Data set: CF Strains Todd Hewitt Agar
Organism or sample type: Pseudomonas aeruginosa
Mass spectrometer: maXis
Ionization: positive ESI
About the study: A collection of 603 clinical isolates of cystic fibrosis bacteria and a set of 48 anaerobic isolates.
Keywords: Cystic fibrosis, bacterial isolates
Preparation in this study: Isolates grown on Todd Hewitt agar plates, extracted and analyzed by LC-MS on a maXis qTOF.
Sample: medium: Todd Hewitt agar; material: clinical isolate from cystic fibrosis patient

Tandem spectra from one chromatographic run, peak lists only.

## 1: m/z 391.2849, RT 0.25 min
**Intense (>25%)** 191.077
**Moderate (5-25%)** 120.002 164.924 171.070 177.060 192.078 200.043 233.084 248.091 248.139 253.048 292.119 389.251

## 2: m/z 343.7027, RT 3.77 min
**Intense (>25%)** 112.086 120.080 155.080 157.108 169.107 186.139 197.101 214.131 217.132 229.155
**Moderate (5-25%)** 68.944 70.068 107.047 110.073 121.083 127.086 129.116 156.080 170.111 183.061 192.064 198.105 205.162 215.153 219.096 227.066 245.126 250.124 250.162 270.167 275.149 284.175 297.141 300.157 308.190 326.100

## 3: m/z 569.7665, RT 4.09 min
**Intense (>25%)** 101.070 229.158 247.114 360.188 419.687 512.258 525.257 525.754 561.254 561.761 562.246 569.769
**Moderate (5-25%)** 86.099 230.113 235.145 235.179 262.128 263.135 348.840 381.738 383.111 384.174 435.724 438.695 441.219 447.063 459.131 490.995 503.259 508.311 511.717 512.742 513.256 526.265 526.908 552.257

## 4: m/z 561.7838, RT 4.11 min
**Intense (>25%)** 136.076 217.134 229.157 230.112 231.113 235.144 236.147 245.127 263.140 264.144 360.190 361.197 365.216 430.717 431.215
**Moderate (5-25%)** 95.977 116.070 120.080 133.059 137.076 197.131 203.110 215.144 218.136 240.177 337.225 362.192 365.269 366.216 396.203 407.714 422.202 448.657 476.683 479.258 546.264

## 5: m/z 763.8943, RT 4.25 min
**Intense (>25%)** 230.109 244.128 360.191
**Moderate (5-25%)** 86.098 205.120 213.158 217.127 233.161 244.286 245.088 260.141 263.109 307.918 328.313 361.191 414.679 425.693 446.167 447.238 490.284 499.180 526.322 550.346 552.358 575.093 600.214 633.836 656.321 657.321 698.178 709.406 716.295 749.307 760.344 760.844 761.401

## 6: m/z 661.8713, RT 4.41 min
**Intense (>25%)** 245.115 246.118 397.237
**Moderate (5-25%)** 86.097 115.084 171.119 171.147 183.112 195.913 201.102 219.128 227.100 230.114 242.154 257.089 276.137 297.203 299.136 341.181 342.180 342.209 351.130 355.156 370.144 373.170 443.179 469.101 475.161 475.781 508.328 520.203 554.286 583.266 583.318 598.205 659.337

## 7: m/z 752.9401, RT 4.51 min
**Intense (>25%)** 360.192
**Moderate (5-25%)** 77.046 136.080 137.077 183.137 195.115 200.159 206.063 213.155 230.112 231.109 263.139 317.009 344.155 358.116 361.192 362.213 376.184 377.190 425.272 456.094 457.284 460.260 510.799 514.253 526.273 550.324 582.085 635.281 642.018 644.867 647.601 662.273 721.359 749.375 750.241

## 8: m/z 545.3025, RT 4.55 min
**Intense (>25%)** 173.130 201.122 202.129 229.154 235.144 263.148 300.194 383.227 530.293
**Moderate (5-25%)** 87.057 116.071 155.083 165.024 201.156 211.107 217.132 234.168 239.174 245.130 252.135 255.167 284.165 298.162 337.225 347.134 369.666 380.197 383.118 396.149 399.196 400.736 420.118 428.665 454.262 482.704 540.723

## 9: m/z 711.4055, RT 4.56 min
**Intense (>25%)** 344.179 345.185 496.314 497.311
**Moderate (5-25%)** 125.117 199.179 215.136 227.112 228.081 230.112 245.112 283.147 322.183 326.160 327.177 328.165 344.228 344.937 365.212 405.238 446.231 475.794 475.885 478.312 495.905 508.068 513.419 530.811 533.416 583.325 588.612 593.115 603.292 620.814 649.252 709.377

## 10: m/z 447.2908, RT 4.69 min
**Intense (>25%)** 447.288
**Moderate (5-25%)** 81.074 120.076 145.068 146.027 149.014 158.055 169.023 192.940 204.075 205.096 210.111 214.005 215.044 216.130 220.008 221.127 223.079 224.099 225.091 242.988 248.993 255.167 273.969 284.181 297.209 301.908 311.089 318.918 319.902 343.899 346.107 359.964 376.179 387.052 405.240

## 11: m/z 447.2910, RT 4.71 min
**Intense (>25%)** 447.290
**Moderate (5-25%)** 111.057 112.088 130.051 131.119 136.080 162.049 165.072 166.975 172.040 175.039 176.047 181.102 188.103 201.000 205.951 234.913 257.911 261.139 266.970 273.000 277.137 277.979 282.996 286.057 294.109 300.015 305.175 322.121 335.141 337.208 338.662 357.051 402.185 426.218 436.195

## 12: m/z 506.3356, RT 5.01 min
**Intense (>25%)** 361.956 506.339
**Moderate (5-25%)** 123.064 130.999 136.995 144.060 156.100 169.081 193.245 199.999 223.048 232.947 243.920 248.891 273.070 278.162 285.101 302.854 311.940 319.001 329.020 341.200 341.225 345.218 355.172 356.162 368.971 394.923 402.226 410.058 413.277 433.271 438.255 462.002 499.999 504.352

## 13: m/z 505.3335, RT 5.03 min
**Intense (>25%)** 505.335
**Moderate (5-25%)** 99.878 111.054 115.050 141.107 169.024 179.819 182.113 183.045 190.039 195.018 198.072 201.004 208.063 213.143 223.170 244.165 246.098 247.081 261.121 262.965 302.193 312.189 312.910 337.067 337.235 341.141 341.200 347.189 354.009 363.175 372.243 379.109 407.795 409.230 411.130

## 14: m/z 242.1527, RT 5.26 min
**Intense (>25%)** 184.075 185.079
**Moderate (5-25%)** 103.052 130.073 131.004 141.963 155.069 156.075 159.068 168.082 169.083 172.077 181.095 183.068 185.809 186.086 195.056 196.081 198.089 200.103 210.089 210.138 242.156

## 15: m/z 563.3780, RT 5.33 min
**Intense (>25%)** 563.372
**Moderate (5-25%)** 129.098 145.009 145.114 152.054 204.926 221.918 249.952 263.043 285.098 311.203 312.825 316.072 317.009 322.958 323.001 326.839 331.144 332.839 333.221 334.866 355.244 376.139 378.936 379.772 382.889 389.005 402.119 412.207 415.138 421.007 451.390 472.025 487.363 531.188 559.513

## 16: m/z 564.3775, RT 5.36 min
**Intense (>25%)** 115.042 211.090 247.147 249.019 251.003 285.124 292.904 308.142 313.004 314.155 318.898 318.923 337.001 355.004 355.956 358.868 412.957 413.268 415.300 451.149 453.089 461.101 480.872 498.036 504.070 526.191 531.746 535.346 564.378
**Moderate (5-25%)** 103.078 303.113 307.012 314.219 378.846 471.126 471.200

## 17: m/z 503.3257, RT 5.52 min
**Intense (>25%)** 244.169 245.172 260.164
**Moderate (5-25%)** 65.897 94.097 122.060 129.104 147.099 156.939 159.066 203.177 227.113 234.996 242.157 245.114 246.189 246.988 261.025 261.168 262.172 276.160 294.983 295.144 301.144 312.130 319.005 321.025 341.005 359.080 372.919 397.960 407.137 409.197 413.258 416.837 443.242

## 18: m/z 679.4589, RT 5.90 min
**Intense (>25%)** 679.465
**Moderate (5-25%)** 107.084 120.081 131.008 135.004 135.034 140.072 164.986 176.064 200.908 242.949 251.084 396.113 396.881 398.915 414.117 421.031 472.201 474.831 516.888 531.067 544.111 544.849 548.213 570.906 573.103 588.211 590.846 593.008 607.914 614.514 617.993 619.012 637.442 638.110 638.913

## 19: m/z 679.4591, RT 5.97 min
**Intense (>25%)** 679.459
**Moderate (5-25%)** 120.083 130.999 142.943 186.192 201.122 214.987 259.149 266.896 267.972 315.164 321.915 424.932 430.284 437.189 449.213 460.998 467.917 486.003 512.806 518.028 524.878 527.258 527.843 542.865 546.869 549.061 561.324 572.946 575.265 601.340 604.845 622.023 663.240 673.214 677.399

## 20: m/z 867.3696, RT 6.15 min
**Intense (>25%)** 453.166 454.171
**Moderate (5-25%)** 455.167
**Faint (<5%)** 218.075 223.044 366.287 437.196 504.739 634.699 681.024 711.223

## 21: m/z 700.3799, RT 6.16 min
**Intense (>25%)** 286.178
**Moderate (5-25%)** 86.100 115.039 214.273 233.842 249.009 271.226 286.220 286.273 287.023 287.180 319.221 359.155 371.943 437.187 437.235 438.194 438.524 445.940 452.065 513.144 532.933 553.064 588.991 664.186
**Faint (<5%)** 94.969 208.961 237.823 241.006 288.186 290.269 305.182 336.865 465.112 493.936 571.071

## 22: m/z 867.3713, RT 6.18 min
**Intense (>25%)** 453.167 454.172
**Moderate (5-25%)** 170.023 454.221 455.168 456.167 456.995 505.567 686.932 699.110
**Faint (<5%)** 169.017 173.991 186.089 188.963 254.882 311.161 312.027 320.943 361.997 364.228 413.200 421.162 454.266 464.102 491.981 516.152 553.009 637.387 664.849 669.954 701.061 714.999 725.022 772.919 845.852 867.361

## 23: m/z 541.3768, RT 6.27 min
**Intense (>25%)** 270.185 272.201
**Moderate (5-25%)** 271.188 273.203
**Faint (<5%)** 274.206

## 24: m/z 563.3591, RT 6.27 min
**Intense (>25%)** 292.168 294.182 295.184
**Moderate (5-25%)** 168.028 194.003 198.217 255.056 257.880 272.198 273.207 285.967 288.202 288.991 289.203 290.202 291.157 293.169 305.297 310.172 311.185 320.070 344.900 366.919 376.886 377.994 394.709 443.049 451.355 525.005
**Faint (<5%)** 225.008 241.000 357.194 397.209 400.047 408.927 437.738

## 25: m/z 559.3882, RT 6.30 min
**Intense (>25%)** 270.187 272.200 288.196
**Moderate (5-25%)** 64.950 143.014 163.056 176.066 192.064 200.050 206.040 226.227 258.900 261.748 271.185 273.083 273.207 285.168 289.194 291.195 291.962 292.166 293.156 294.184 308.089 327.105 370.814 384.972 522.908
**Faint (<5%)** 151.009 248.935 280.854 292.231 338.974 342.920 426.934 505.089

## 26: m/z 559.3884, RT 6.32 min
**Intense (>25%)** 270.183 272.201 288.196
**Moderate (5-25%)** 142.090 151.006 188.955 202.102 211.061 214.943 228.135 264.030 271.189 272.029 273.206 276.986 289.133 289.190 289.209 290.988 292.168 294.179 310.863 330.862 337.110 351.156 353.092 353.118 353.145 355.097 356.943 394.987 397.971 409.865 413.123 428.064 435.118

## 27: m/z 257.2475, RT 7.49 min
**Intense (>25%)** 146.060 175.063
**Moderate (5-25%)** 96.879 98.978 104.045 105.037 119.031 131.004 132.002 137.116 142.063 147.070 172.077 174.059 174.860 176.073 186.057 188.070 201.070
**Faint (<5%)** 159.067 200.117

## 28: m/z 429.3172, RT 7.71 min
**Intense (>25%)** 429.316
**Moderate (5-25%)** 86.097 129.052 158.909 175.028 195.042 198.086 198.988 199.999 222.937 227.097 237.039 261.896 280.244 307.116 324.317 327.076 340.091 371.174 381.128 389.164 395.097
**Faint (<5%)** 211.096 333.212

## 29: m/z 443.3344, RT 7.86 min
**Intense (>25%)** 443.334
**Moderate (5-25%)** 87.046 116.121 126.133 134.070 143.083 149.041 149.121 163.981 170.044 199.131 208.132 224.910 226.161 256.255 266.925 267.124 272.958 280.161 316.181 337.362 355.064 374.913 391.144
**Faint (<5%)** 221.258 256.232 263.729 282.970 290.944 338.221 351.249 403.163 438.433

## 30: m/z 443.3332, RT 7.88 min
**Intense (>25%)** 443.333
**Moderate (5-25%)** 128.984 164.111 182.126 184.109 227.140 234.975 295.178 311.294 322.962 337.099 345.247 366.900 374.767 385.355 387.328 392.084 399.241 426.363
**Faint (<5%)** 332.792 372.991 438.267 441.281 441.431 441.825
